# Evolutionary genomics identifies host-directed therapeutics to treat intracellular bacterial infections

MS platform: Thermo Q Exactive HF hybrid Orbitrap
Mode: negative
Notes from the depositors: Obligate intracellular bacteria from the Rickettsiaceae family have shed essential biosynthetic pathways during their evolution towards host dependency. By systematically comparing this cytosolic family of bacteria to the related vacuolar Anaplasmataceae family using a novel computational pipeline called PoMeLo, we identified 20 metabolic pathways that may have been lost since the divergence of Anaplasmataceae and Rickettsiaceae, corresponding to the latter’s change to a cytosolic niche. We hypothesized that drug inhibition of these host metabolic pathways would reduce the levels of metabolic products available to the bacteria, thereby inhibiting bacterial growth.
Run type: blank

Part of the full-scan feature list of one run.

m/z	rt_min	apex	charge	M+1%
338.8591	10.22	5.8e4	-	-
126.8808	10.23	5.9e4	-	-
87.0088	10.23	4.5e5	-	-
91.0198	10.23	2.1e5	-	-
96.9601	10.24	5.1e5	-	-
113.0075	10.25	5.9e4	-	-
240.9109	10.25	5.8e4	-	-
307.8560	10.26	5.4e4	-	-
408.8234	10.27	6.9e4	-	-
197.8521	10.27	6.6e4	-	-
340.8359	10.27	6.6e4	-	-
275.9060	10.27	5.5e4	-	-
404.8463	10.27	5.1e4	-	-
113.0079	10.29	5.5e4	-	-
226.9180	10.30	5.1e4	-	-
90.9881	10.31	2.3e5	-	-
112.9876	10.31	6.3e4	-	-
112.9632	10.31	5.8e4	-	-
310.9311	10.31	7.1e4	-	-
242.9435	10.33	3.7e5	-	-
322.8868	10.33	8.2e4	-	-
440.8889	10.33	5.9e4	-	-
164.9272	10.33	1.1e5	-	-
128.8780	10.33	9.7e4	-	-
310.8576	10.33	8.1e4	-	-
215.8684	10.33	6.5e4	-	-
310.8795	10.33	5.6e4	-	-
170.8708	10.34	3.0e5	-	-
172.8678	10.34	2.1e5	-	-
277.8767	10.34	5.2e4	-	-
325.8624	10.35	7.6e4	-	-
450.8446	10.35	4.1e5	-	-
91.0194	10.35	2.2e5	-	-
308.9069	10.35	1.2e5	-	-
318.8910	10.35	8.1e4	-	-
452.8455	10.35	6.5e4	-	-
323.8845	10.35	4.8e4	-	-
87.0088	10.35	4.9e5	-	-
372.9015	10.35	3.3e5	1	8
146.9612	10.35	3.0e5	-	-
